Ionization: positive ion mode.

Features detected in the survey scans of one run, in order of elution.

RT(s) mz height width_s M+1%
4 102.016 5.1e0 4 -
5 118.950 1.2e1 6 -
5 102.954 5.1e0 3 -
5 107.075 4.1e0 4 -
5 112.960 6.8e0 3 -
6 160.997 7.7e0 4 -
6 111.025 6.9e0 4 -
7 155.009 3.5e1 4 -
7 131.938 4.1e0 4 -
8 112.969 7.1e0 3 -
8 185.992 1.7e1 8 -
11 146.938 6.1e0 3 -
12 107.077 6.1e0 5 -
13 159.969 6.1e0 3 -
15 155.010 3.4e1 6 -
15 143.963 2.1e1 4 -
15 118.948 1.0e1 8 -
15 101.970 4.1e0 5 -
16 107.072 6.5e0 4 -
16 135.950 1.4e1 4 -
16 117.937 1.1e1 6 -
17 130.974 2.3e1 8 -
17 101.054 4.1e0 3 -
17 137.964 4.1e0 3 -
19 195.928 4.1e0 4 -
20 117.941 1.6e1 3 -
21 106.995 6.1e0 4 -
22 102.092 1.2e1 9 -
22 131.977 5.1e0 5 -
23 155.009 2.7e1 10 -
23 130.971 2.1e1 6 -
23 139.023 5.1e0 4 -
24 118.943 1.1e1 4 -
24 111.030 7.1e0 6 -
24 112.960 5.9e0 12 -
24 142.963 1.2e1 3 -
24 118.953 9.1e0 8 -
24 246.873 6.1e0 9 -
25 236.943 6.1e0 4 -
26 135.954 1.3e1 6 -
26 111.017 5.1e0 3 -
26 137.982 4.7e0 7 -
27 102.096 2.3e1 4 -
27 139.973 1.3e1 4 -
27 146.953 5.1e0 4 -
29 297.096 7.1e0 5 -
29 161.000 6.1e0 7 -
30 186.961 1.1e1 6 -
30 114.978 6.1e0 4 -
31 128.957 2.4e1 12 -
31 118.947 1.2e1 6 -
31 139.028 6.1e0 6 -
31 140.964 5.1e0 4 -
31 106.996 5.1e0 4 -
31 124.971 4.1e0 5 -
32 111.971 5.1e0 4 -
32 184.995 5.1e0 4 -
33 145.934 1.8e1 5 -
34 102.095 2.2e1 5 -
34 114.972 1.1e1 4 -
36 117.943 1.6e1 4 -
37 185.993 1.4e1 4 -
37 186.967 1.2e1 4 -
38 158.966 3.7e1 7 -
38 100.941 6.1e0 2 -
38 139.963 1.7e1 4 -
38 140.963 7.2e0 4 -
39 155.008 2.8e1 4 -
39 135.946 8.1e0 2 -
40 102.098 1.9e1 6 -
40 142.970 1.1e1 6 -
42 105.008 3.4e1 5 -
42 152.047 2.8e1 4 -
42 124.047 1.8e1 4 -
42 784.832 1.8e1 3 -
42 654.885 1.6e1 3 -
42 515.811 1.1e1 4 -
43 215.923 4.2e1 5 -
43 611.893 3.7e1 4 -
43 756.855 3.6e1 3 -
43 755.853 3.3e1 3 -
43 500.900 2.4e1 3 -
43 330.865 2.0e1 4 -
43 100.936 7.1e0 4 -
43 285.053 6.1e0 3 -
43 452.913 3.9e1 3 -
43 674.833 3.8e1 3 -
43 171.074 3.6e1 3 -
43 301.908 3.6e1 4 -
43 227.001 3.6e1 4 -
43 481.863 3.3e1 4 -
43 110.269 3.0e1 3 -
43 133.005 2.6e1 4 -
43 272.956 2.2e1 4 -
43 244.879 2.2e1 3 -
43 222.917 2.0e1 2 -
43 110.313 1.2e1 3 -
43 157.039 1.2e1 4 -
44 263.944 3.4e1 4 -
44 232.937 2.4e1 3 -
